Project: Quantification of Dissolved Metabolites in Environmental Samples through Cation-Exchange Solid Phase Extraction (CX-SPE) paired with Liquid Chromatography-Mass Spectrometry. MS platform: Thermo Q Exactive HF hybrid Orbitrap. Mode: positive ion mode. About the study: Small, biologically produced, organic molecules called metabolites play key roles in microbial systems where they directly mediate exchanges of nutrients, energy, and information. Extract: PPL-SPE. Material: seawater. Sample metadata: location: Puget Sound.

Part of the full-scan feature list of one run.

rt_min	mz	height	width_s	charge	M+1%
10.98	99.067	8.4e4	4	-	-
10.98	89.035	8.3e4	4	-	-
10.98	163.098	8.1e4	6	-	-
10.98	141.077	7.9e4	4	-	-
10.98	170.092	7.7e4	4	-	-
10.98	145.097	7.7e4	6	-	-
10.98	146.092	7.5e4	8	-	-
10.98	123.067	7.4e4	4	-	-
10.98	138.066	7.2e4	5	-	-
10.98	144.077	7.2e4	5	-	-
10.98	157.108	7.1e4	4	-	-
10.98	167.093	6.9e4	5	-	-
10.98	181.108	6.8e4	4	-	-
10.98	158.092	6.5e4	4	-	-
10.98	167.129	6.0e4	4	-	-
10.98	155.129	6.0e4	4	-	-
10.98	160.108	5.9e4	4	-	-
10.98	170.129	5.8e4	4	-	-
10.98	172.108	5.8e4	4	-	-
10.98	113.082	5.6e4	7	-	-
10.98	141.102	5.5e4	6	-	-
10.98	179.093	5.5e4	6	-	-
10.98	185.103	5.4e4	3	-	-
10.98	143.118	5.4e4	6	-	-
10.98	174.087	5.4e4	20	-	-
10.98	183.124	5.2e4	6	-	-
10.98	143.082	5.1e4	8	-	-
10.98	381.109	5.0e4	5	-	-
10.98	153.077	5.0e4	8	-	-
10.98	132.077	5.0e4	6	-	-
10.98	158.129	4.9e4	4	-	-
10.98	154.134	4.5e4	10	-	-
10.98	173.103	4.5e4	4	-	-
10.98	208.119	4.4e4	4	-	-
10.98	194.104	4.3e4	4	-	-
10.98	184.108	4.3e4	9	-	-
10.98	171.088	4.1e4	4	-	-
10.98	164.093	4.0e4	7	-	-
10.98	193.108	4.0e4	8	-	-
10.98	103.051	3.9e4	5	-	-
10.98	175.098	3.9e4	5	-	-
10.98	142.061	3.9e4	5	-	-
10.98	127.062	3.8e4	7	-	-
10.98	147.076	3.8e4	9	-	-
10.98	178.109	3.7e4	6	-	-
10.98	159.113	3.7e4	5	-	-
10.98	197.103	3.7e4	6	-	-
10.98	108.056	3.7e4	7	-	-
10.98	183.088	3.6e4	4	-	-
10.98	168.077	3.4e4	4	-	-
10.98	165.077	3.2e4	4	-	-
10.98	182.092	3.1e4	9	-	-
10.98	197.140	3.1e4	4	-	-
10.98	177.113	3.0e4	5	-	-
10.98	127.050	2.9e4	19	-	-
10.98	209.103	2.9e4	4	-	-
10.98	207.124	2.8e4	11	-	-
10.98	164.118	2.8e4	10	-	-
10.98	155.082	2.8e4	11	-	-
10.98	180.113	2.7e4	11	-	-
10.98	155.118	2.6e4	7	-	-
10.98	161.092	2.4e4	8	-	-
10.98	134.118	2.4e4	19	-	-
10.98	139.061	2.2e4	5	-	-
10.98	351.991	2.1e4	28	-	-
10.98	137.071	2.0e4	35	-	-
10.98	68.050	1.8e4	41	-	-
11.00	211.058	7.6e4	11	-	-
11.00	722.509	2.4e4	49	-	-
11.00	239.149	2.0e4	21	-	-
11.00	133.063	1.9e4	10	-	-
11.01	266.173	2.3e4	61	-	-
11.05	413.987	6.9e4	290	-	-
11.05	406.203	3.0e4	54	-	-
11.05	458.024	2.8e4	109	-	-
11.05	214.984	2.4e4	132	-	-
11.06	140.057	2.9e4	79	-	-
11.06	227.089	2.5e4	8	-	-
11.06	164.107	1.9e4	9	-	-
11.06	302.305	1.9e4	30	-	-
11.08	105.045	8.0e4	17	-	-
11.13	233.063	7.0e4	12	-	-
11.13	245.113	5.3e4	13	-	-
11.13	225.087	2.3e4	19	-	-
11.13	203.053	1.9e4	30	-	-
11.14	194.997	2.5e4	82	-	-
11.14	198.149	2.1e4	174	-	-
11.14	322.910	1.8e4	27	-	-
11.16	250.178	1.9e4	52	-	-
11.17	133.063	2.1e4	16	-	-
11.19	148.060	4.5e4	37	-	-
11.19	140.034	3.5e4	104	-	-
11.21	429.016	1.6e5	321	-	-
11.21	411.989	1.5e5	241	-	-
11.21	370.962	2.7e4	81	-	-
11.21	246.243	2.5e4	200	-	-
11.22	242.223	2.2e4	51	-	-
11.22	356.880	2.1e4	25	-	-
11.22	335.978	1.9e4	209	-	-
11.24	180.982	1.8e4	84	-	-
11.26	105.045	7.4e4	7	-	-
11.27	278.903	6.4e4	53	-	-
11.27	132.077	2.1e4	12	-	-
11.27	261.121	1.8e4	42	-	-
11.29	291.069	2.2e4	48	-	-
11.32	218.936	4.7e4	55	-	-
11.36	201.037	2.9e4	12	-	-
11.36	196.082	2.2e4	13	-	-
11.37	492.324	1.8e4	58	-	-
11.39	178.986	4.4e4	193	-	-
11.39	318.300	2.1e4	23	-	-
11.39	230.248	1.9e4	142	-	-
11.39	198.076	1.9e4	21	-	-
11.39	275.277	1.8e4	122	-	-
11.40	133.063	2.1e4	59	-	-
11.42	88.076	1.5e5	40	-	-
11.42	453.014	2.0e4	15	-	-
11.47	106.053	4.1e4	26	-	-
11.49	431.032	2.7e4	8	-	-
11.50	375.037	1.7e5	20	-	-
11.50	397.019	6.9e4	19	-	-
11.50	141.047	4.0e4	51	-	-
11.50	352.058	3.9e4	17	-	-
11.50	419.001	2.8e4	19	-	-
11.50	172.097	2.2e4	14	-	-
11.52	161.128	4.4e4	142	-	-
11.52	240.149	2.0e4	85	-	-
11.53	225.087	1.9e4	14	-	-
11.53	210.998	1.8e4	14	-	-
11.55	189.123	3.3e4	11	-	-
11.55	376.041	2.0e4	18	-	-
11.55	158.986	1.9e4	118	-	-
11.57	212.033	9.5e4	143	-	-
11.57	166.975	5.2e4	153	-	-
11.57	362.023	3.6e4	51	-	-
11.57	179.065	3.5e4	47	-	-
11.63	146.092	9.4e4	12	-	-
11.68	90.055	4.0e4	19	-	-
11.68	296.052	3.9e4	66	-	-
11.68	209.013	3.3e4	173	-	-
11.71	256.059	4.4e4	98	-	-
11.71	224.100	1.9e4	195	-	-
11.76	252.025	3.0e4	56	-	-
11.78	213.011	2.6e4	15	-	-
11.80	197.042	4.8e4	9	-	-
11.81	157.170	2.0e4	111	-	-
11.83	105.045	8.1e4	16	-	-
11.83	377.145	2.1e4	11	-	-
11.84	121.029	2.0e4	231	-	-
11.89	96.056	6.8e4	17	-	-
11.89	106.065	2.4e4	14	-	-
11.89	120.081	2.0e4	21	-	-
11.89	108.045	2.0e4	19	-	-
11.91	102.092	1.5e5	281	-	-
11.91	112.062	7.2e4	18	-	-
11.91	120.056	3.3e4	19	-	-
11.91	144.081	2.1e4	10	-	-
11.91	85.051	2.0e4	21	-	-
11.91	97.051	1.9e4	18	-	-
11.92	70.041	1.9e4	23	-	-
11.97	106.053	4.2e4	186	-	-
11.99	176.103	2.3e4	29	-	-
12.01	365.106	5.9e4	86	-	-
12.04	88.076	1.5e5	73	-	-
12.04	164.107	3.6e4	23	-	-
12.10	230.916	2.9e4	110	-	-
12.12	208.934	2.5e4	118	-	-
12.17	294.952	6.2e4	226	-	-
12.17	360.150	3.1e4	71	-	-
12.30	198.995	8.3e4	10	-	-
12.30	177.013	2.9e4	10	-	-
12.30	238.988	2.9e4	11	-	-
12.30	382.877	1.9e4	81	-	-
12.31	192.138	5.9e4	24	-	-
12.31	218.936	5.2e4	53	-	-
12.31	400.887	3.9e4	53	-	-
12.33	133.063	2.4e4	28	-	-
12.43	140.959	5.4e4	148	-	-
12.48	278.903	6.5e4	51	-	-
12.48	274.910	5.6e4	70	-	-
12.48	300.885	4.2e4	51	-	-
12.48	340.882	2.3e4	67	-	-
12.49	587.249	2.8e4	70	-	-
12.64	399.127	1.5e5	12	-	-
12.64	179.035	1.4e5	220	-	-
12.64	337.153	5.0e4	11	-	-
12.64	483.110	4.9e4	13	-	-
12.64	89.042	2.7e4	12	-	-
12.64	457.086	1.8e4	12	-	-
12.66	437.101	2.0e4	11	-	-
12.67	376.142	2.0e5	11	-	-
12.67	371.186	1.6e5	11	-	-
12.67	588.232	9.5e4	10	-	-
12.67	435.104	5.8e4	14	-	-
12.67	461.128	5.1e4	11	-	-
12.67	379.150	3.5e4	12	-	-
12.67	543.161	3.0e4	10	-	-
12.67	398.124	2.3e4	14	-	-
12.67	375.139	2.0e4	10	-	-
12.67	252.048	1.9e4	34	-	-
